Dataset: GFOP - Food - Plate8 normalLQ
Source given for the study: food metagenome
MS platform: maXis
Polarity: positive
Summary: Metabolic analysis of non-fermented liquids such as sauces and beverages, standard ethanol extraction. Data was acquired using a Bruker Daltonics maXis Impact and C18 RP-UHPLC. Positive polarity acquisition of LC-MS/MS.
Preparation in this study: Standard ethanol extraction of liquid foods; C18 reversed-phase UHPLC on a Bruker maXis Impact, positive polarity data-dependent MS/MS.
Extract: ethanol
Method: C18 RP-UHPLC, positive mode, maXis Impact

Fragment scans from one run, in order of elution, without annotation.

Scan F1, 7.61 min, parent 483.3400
[133.0872,13.7]
[135.1161,6.0]
[165.0937,6.5]
[207.1020,38.1]
[208.1048,7.6]
[231.1015,6.2]
[253.2164,100.0]
[254.2193,20.6]
[450.2766,6.5]
[481.2542,5.2]

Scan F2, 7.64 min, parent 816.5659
[89.0606,4.0]
[133.0863,9.9]
[177.1121,5.2]
[253.2161,100.0]
[254.2194,19.1]
[255.2226,1.9]
[297.2421,3.2]
[385.2946,1.7]
[799.5384,3.5]
[816.5657,10.5]

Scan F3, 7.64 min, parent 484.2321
[147.0805,2.2]
[165.0909,14.4]
[166.0948,1.7]
[189.0915,9.9]
[207.1013,100.0]
[208.1049,16.1]
[231.1014,15.6]
[232.1051,2.8]
[249.1117,11.4]
[250.1151,2.5]

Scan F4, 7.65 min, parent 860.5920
[89.0606,4.1]
[133.0862,14.1]
[177.1125,6.6]
[253.2162,100.0]
[254.2192,18.0]
[255.2218,2.0]
[297.2414,4.1]
[309.2786,2.9]
[843.5643,3.1]
[860.5903,12.4]

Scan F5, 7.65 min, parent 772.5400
[89.0606,3.3]
[133.0861,9.0]
[177.1119,4.4]
[253.2161,100.0]
[254.2195,18.1]
[255.2227,1.9]
[297.2420,3.4]
[755.5114,3.3]
[756.5161,1.5]
[772.5394,8.4]

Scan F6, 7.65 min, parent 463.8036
[137.0952,2.0]
[147.0786,6.6]
[165.0910,39.7]
[166.0926,2.1]
[189.0911,19.0]
[207.1015,100.0]
[208.1048,9.4]
[231.0999,13.3]
[249.1134,4.8]
[253.2177,3.4]

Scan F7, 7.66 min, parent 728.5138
[89.0606,3.2]
[133.0863,7.4]
[177.1125,3.1]
[253.2162,100.0]
[254.2197,18.7]
[255.2224,1.7]
[297.2423,2.6]
[711.4875,2.4]
[712.4895,1.3]
[728.5136,4.6]

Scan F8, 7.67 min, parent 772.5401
[89.0607,4.1]
[133.0862,9.4]
[177.1128,3.9]
[253.2159,100.0]
[254.2192,16.9]
[255.2230,1.6]
[297.2422,3.0]
[385.2934,1.4]
[755.5115,2.3]
[772.5380,6.0]

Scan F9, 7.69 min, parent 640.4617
[89.0606,2.4]
[133.0861,4.7]
[177.1122,1.9]
[253.2161,100.0]
[254.2194,18.9]
[255.2224,1.7]
[297.2418,1.3]
[623.4346,1.8]
[640.4613,1.5]

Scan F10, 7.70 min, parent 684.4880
[89.0605,2.7]
[133.0862,6.1]
[177.1125,2.6]
[253.2161,100.0]
[254.2196,18.7]
[255.2230,1.7]
[297.2423,1.9]
[667.4604,1.7]
[684.4878,2.6]

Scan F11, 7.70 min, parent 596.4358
[89.0608,1.6]
[133.0862,3.6]
[177.1121,1.3]
[253.2163,100.0]
[254.2197,19.2]
[255.2223,1.8]
[297.2433,1.1]
[579.4097,1.2]

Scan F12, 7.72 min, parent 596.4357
[89.0605,2.0]
[133.0860,3.3]
[177.1122,1.3]
[253.2161,100.0]
[254.2193,19.1]
[255.2223,1.7]
[297.2418,1.0]

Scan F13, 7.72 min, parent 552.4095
[89.0605,1.2]
[133.0861,2.0]
[253.2160,100.0]
[254.2194,19.6]
[255.2222,1.6]

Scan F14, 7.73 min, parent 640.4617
[89.0603,3.3]
[133.0861,6.2]
[177.1108,2.3]
[253.2159,100.0]
[254.2194,18.0]
[255.2227,1.3]
[297.2427,2.0]
[307.2623,2.0]
[623.4331,1.4]
[640.4615,1.1]

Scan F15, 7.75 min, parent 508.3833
[133.0861,1.3]
[253.2158,100.0]
[254.2195,19.9]
[255.2218,1.8]

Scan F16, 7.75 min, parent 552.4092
[89.0606,1.5]
[133.0854,3.1]
[177.1116,1.0]
[234.1491,1.2]
[253.2159,100.0]
[254.2191,19.1]
[255.2212,1.5]

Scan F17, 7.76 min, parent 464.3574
[89.0596,1.1]
[133.0836,1.3]
[218.1527,3.3]
[253.2155,100.0]
[254.2193,21.0]
[255.2164,2.1]
[411.1825,1.1]

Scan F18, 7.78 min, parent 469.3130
[89.0621,3.2]
[133.0868,5.0]
[218.1538,9.5]
[232.1337,3.1]
[283.1776,4.6]
[411.1854,3.6]
[413.1793,3.3]
[453.2484,3.2]
[467.2734,3.8]
[469.3131,100.0]

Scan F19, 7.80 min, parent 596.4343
[89.0610,4.4]
[133.0861,8.5]
[177.1102,3.0]
[191.1794,2.5]
[253.2159,100.0]
[254.2192,17.0]
[255.2192,1.9]
[307.2619,4.8]
[308.2655,2.0]
[579.4089,2.2]

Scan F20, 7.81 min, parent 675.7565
[89.0608,11.2]
[133.0857,28.0]
[177.1125,11.1]
[184.0738,21.6]
[241.2156,100.0]
[242.2189,23.3]
[307.2625,40.8]
[308.2645,12.0]
[309.2780,11.9]
[673.4488,16.4]

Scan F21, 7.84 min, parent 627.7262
[89.0605,5.3]
[133.0858,9.7]
[177.1122,4.2]
[241.2157,100.0]
[242.2194,16.3]
[307.2629,10.8]
[309.2774,2.6]
[325.2728,5.3]
[494.3398,6.2]
[625.3875,3.1]

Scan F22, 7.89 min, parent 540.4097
[123.1168,10.5]
[230.1518,8.0]
[241.2157,100.0]
[242.2186,14.9]
[283.2645,21.8]
[340.3201,81.0]
[341.3237,20.7]
[366.3362,7.9]
[415.1983,7.1]
[492.2387,8.3]

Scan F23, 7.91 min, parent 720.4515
[89.0598,15.7]
[133.0858,29.5]
[177.1123,14.1]
[283.2620,24.9]
[307.2617,28.5]
[309.2783,58.8]
[310.2810,14.4]
[525.2865,7.3]
[717.4711,100.0]
[718.4738,44.8]

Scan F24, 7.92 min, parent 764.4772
[89.0603,23.1]
[133.0858,54.9]
[177.1123,22.1]
[283.2624,21.1]
[307.2629,67.5]
[308.2649,15.6]
[309.2771,100.0]
[310.2810,26.4]
[761.4943,32.8]
[762.4995,12.3]

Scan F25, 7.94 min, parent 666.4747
[89.0603,7.8]
[133.0856,16.1]
[177.1108,5.1]
[279.2307,100.0]
[280.2346,19.7]
[283.2629,25.7]
[284.2662,4.6]
[309.2782,14.8]
[325.2729,16.5]
[326.2784,3.8]

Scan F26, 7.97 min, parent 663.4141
[89.0608,21.6]
[133.0858,45.8]
[177.1122,17.9]
[279.2310,64.6]
[283.2624,78.7]
[284.2664,15.3]
[309.2772,100.0]
[310.2811,22.1]
[481.2570,16.8]
[525.2852,17.6]

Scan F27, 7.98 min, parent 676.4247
[89.0607,19.0]
[133.0858,35.0]
[177.1111,13.5]
[184.0730,35.2]
[283.2620,38.5]
[309.2777,100.0]
[310.2816,21.4]
[525.2825,12.1]
[569.3113,11.7]
[673.4461,34.2]

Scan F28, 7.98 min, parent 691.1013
[89.0606,15.5]
[133.0853,31.9]
[177.1116,13.8]
[184.0732,32.8]
[279.2310,12.8]
[283.2618,35.2]
[309.2773,100.0]
[310.2819,23.1]
[525.2841,10.7]
[569.3114,11.1]

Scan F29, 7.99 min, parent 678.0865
[89.0602,18.2]
[133.0853,37.1]
[177.1109,14.5]
[184.0725,35.0]
[267.2302,24.2]
[283.2616,50.7]
[309.2769,100.0]
[310.2794,27.0]
[525.2823,11.0]
[569.3112,16.6]

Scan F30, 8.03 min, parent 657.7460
[89.0602,17.5]
[133.0855,34.5]
[177.1113,11.5]
[267.2304,96.4]
[268.2341,26.9]
[283.2614,14.6]
[309.2770,100.0]
[310.2803,27.0]
[481.2614,6.3]
[569.3112,5.5]

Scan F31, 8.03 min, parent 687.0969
[89.0602,16.0]
[133.0854,28.6]
[177.1114,11.2]
[184.0717,9.8]
[283.2615,11.3]
[309.2771,100.0]
[310.2810,23.2]
[525.2825,4.7]
[569.3093,5.2]
[613.3343,4.8]

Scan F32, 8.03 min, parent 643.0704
[87.0444,4.4]
[89.0605,15.3]
[133.0858,29.8]
[177.1113,12.5]
[283.2616,16.9]
[303.2281,3.7]
[309.2769,100.0]
[310.2798,21.6]
[437.2352,4.2]
[525.2841,4.7]

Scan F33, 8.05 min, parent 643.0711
[89.0597,16.0]
[133.0848,28.7]
[177.1113,10.0]
[265.2503,4.2]
[283.2615,13.5]
[309.2765,100.0]
[310.2798,25.0]
[481.2564,4.5]
[525.2845,5.1]
[569.3093,3.7]

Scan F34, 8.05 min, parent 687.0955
[89.0599,12.3]
[133.0851,26.7]
[177.1107,8.9]
[184.0727,9.4]
[255.2305,4.4]
[283.2610,7.1]
[309.2767,100.0]
[310.2797,22.3]
[525.2814,4.2]
[569.3100,3.8]

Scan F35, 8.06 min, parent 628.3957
[87.0437,4.3]
[89.0597,16.8]
[133.0854,26.5]
[177.1113,11.0]
[265.2503,4.4]
[283.2613,9.6]
[309.2765,100.0]
[310.2795,24.1]
[525.2826,3.8]
[628.4030,11.5]

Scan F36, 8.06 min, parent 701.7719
[89.0603,13.8]
[133.0855,28.0]
[177.1108,11.1]
[265.2516,3.8]
[267.2293,7.1]
[309.2767,100.0]
[310.2798,22.4]
[311.2849,3.5]
[525.2869,3.7]
[569.3068,3.7]

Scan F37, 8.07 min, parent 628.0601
[87.0448,4.9]
[89.0597,18.6]
[133.0850,28.8]
[135.1153,3.6]
[155.0699,3.6]
[177.1105,9.2]
[265.2513,3.5]
[283.2615,6.4]
[309.2758,100.0]
[310.2798,23.3]

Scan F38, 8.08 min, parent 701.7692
[89.0598,14.0]
[133.0849,26.3]
[177.1104,10.4]
[184.0712,3.3]
[265.2497,3.1]
[267.2293,10.1]
[309.2758,100.0]
[310.2791,20.7]
[525.2819,3.1]
[569.3081,3.5]

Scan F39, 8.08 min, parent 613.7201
[89.0600,16.7]
[133.0848,30.5]
[155.0685,4.3]
[177.1112,12.1]
[265.2502,5.6]
[267.2290,15.3]
[268.2326,5.1]
[283.2591,6.5]
[309.2762,100.0]
[310.2795,23.7]

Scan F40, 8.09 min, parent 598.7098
[89.0600,19.8]
[131.0702,3.7]
[133.0856,33.0]
[135.1158,4.9]
[177.1109,12.8]
[255.2287,10.0]
[265.2500,6.3]
[283.2603,7.8]
[309.2760,100.0]
[310.2787,24.5]

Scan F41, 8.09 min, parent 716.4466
[87.0445,3.1]
[89.0599,13.0]
[133.0846,28.3]
[177.1110,10.4]
[255.2289,50.4]
[256.2339,10.7]
[283.2599,4.5]
[309.2758,100.0]
[310.2797,24.1]
[714.5248,4.6]

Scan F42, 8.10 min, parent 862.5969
[89.0597,4.5]
[133.0847,11.7]
[177.1103,5.5]
[255.2294,100.0]
[256.2326,18.5]
[283.2603,2.5]
[299.2550,2.5]
[309.2758,7.1]
[845.5704,3.1]
[862.5983,12.4]

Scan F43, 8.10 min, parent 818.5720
[89.0595,3.5]
[133.0848,9.4]
[177.1108,5.0]
[255.2293,100.0]
[256.2328,18.0]
[283.2600,1.9]
[299.2555,2.2]
[309.2754,2.8]
[801.5471,3.9]
[818.5735,12.2]

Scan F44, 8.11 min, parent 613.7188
[87.0439,4.3]
[89.0593,14.7]
[121.1003,4.0]
[133.0850,30.4]
[177.1099,9.8]
[265.2498,5.2]
[267.2293,11.0]
[281.2444,8.8]
[309.2752,100.0]
[310.2780,22.1]

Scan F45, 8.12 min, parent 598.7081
[87.0435,3.0]
[89.0593,9.8]
[133.0852,20.0]
[177.1112,7.0]
[255.2291,100.0]
[256.2324,19.0]
[265.2486,4.0]
[281.2429,4.0]
[309.2758,57.6]
[310.2791,13.5]

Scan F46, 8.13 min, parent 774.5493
[89.0599,3.3]
[133.0851,7.8]
[177.1109,3.8]
[255.2300,100.0]
[256.2333,18.1]
[257.2361,1.8]
[299.2553,1.8]
[387.3074,1.4]
[757.5217,3.0]
[774.5492,7.8]

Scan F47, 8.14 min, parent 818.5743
[89.0597,5.2]
[133.0849,12.1]
[177.1104,5.2]
[255.2296,100.0]
[256.2330,16.7]
[283.2607,3.0]
[309.2760,13.5]
[310.2793,2.8]
[801.5463,2.2]
[818.5728,7.4]

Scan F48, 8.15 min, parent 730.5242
[89.0599,2.9]
[133.0853,6.8]
[177.1111,2.8]
[255.2300,100.0]
[256.2333,18.9]
[257.2362,1.8]
[299.2558,1.4]
[387.3073,1.1]
[713.4973,2.3]
[730.5239,4.7]

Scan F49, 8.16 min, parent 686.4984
[89.0601,2.4]
[133.0851,5.4]
[177.1111,2.5]
[255.2300,100.0]
[256.2335,19.1]
[257.2361,1.8]
[299.2561,1.3]
[669.4724,2.6]
[670.4750,1.1]
[686.4979,3.6]

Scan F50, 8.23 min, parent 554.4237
[89.0603,1.2]
[133.0857,2.2]
[255.2310,100.0]
[256.2344,18.8]
[257.2370,1.8]

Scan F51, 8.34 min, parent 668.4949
[89.0608,2.3]
[133.0865,4.8]
[177.1126,2.1]
[281.2482,100.0]
[282.2517,21.8]
[283.2547,1.9]
[325.2743,1.5]
[651.4678,2.1]
[668.4943,2.2]

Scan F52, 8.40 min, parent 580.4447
[89.0611,1.4]
[133.0870,2.4]
[281.2493,100.0]
[282.2528,20.8]
[283.2558,1.9]

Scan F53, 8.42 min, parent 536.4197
[89.0614,1.2]
[133.0872,1.9]
[281.2497,100.0]
[282.2533,21.1]
[283.2551,1.8]
[307.2654,2.1]

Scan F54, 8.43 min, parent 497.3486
[281.1791,0.9]
[282.2529,0.9]
[283.2547,0.9]
[481.3381,1.0]
[497.3486,100.0]

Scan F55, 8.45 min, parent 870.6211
[89.0614,4.4]
[133.0874,12.3]
[177.1140,6.3]
[289.2552,2.8]
[307.2659,100.0]
[308.2694,21.7]
[309.2730,2.8]
[351.2929,4.5]
[853.5942,4.2]
[870.6203,15.8]

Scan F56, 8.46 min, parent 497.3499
[281.1795,6.9]
[282.1847,1.8]
[292.1727,2.2]
[304.1730,2.6]
[306.1843,3.1]
[307.2655,2.6]
[466.3141,2.9]
[481.3380,7.0]
[482.3434,2.0]
[497.3529,100.0]

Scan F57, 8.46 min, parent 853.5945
[89.0615,4.0]
[133.0875,10.3]
[177.1142,4.9]
[289.2557,2.6]
[307.2660,100.0]
[308.2693,22.1]
[309.2745,3.0]
[333.2815,1.8]
[351.2932,3.4]
[439.3469,1.3]

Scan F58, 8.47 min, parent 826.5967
[89.0617,4.3]
[133.0878,10.5]
[177.1148,5.0]
[289.2567,2.5]
[307.2670,100.0]
[308.2704,22.1]
[309.2740,2.6]
[351.2939,3.7]
[809.5702,3.7]
[826.5967,11.1]

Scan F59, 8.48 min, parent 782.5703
[89.0616,3.5]
[133.0878,9.4]
[177.1145,4.2]
[289.2563,2.3]
[307.2669,100.0]
[308.2704,22.0]
[309.2742,2.7]
[351.2936,3.3]
[765.5430,3.9]
[782.5697,9.3]

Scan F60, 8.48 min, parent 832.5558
[307.2661,5.2]
[308.2697,5.1]
[309.2782,5.8]
[832.5559,100.0]
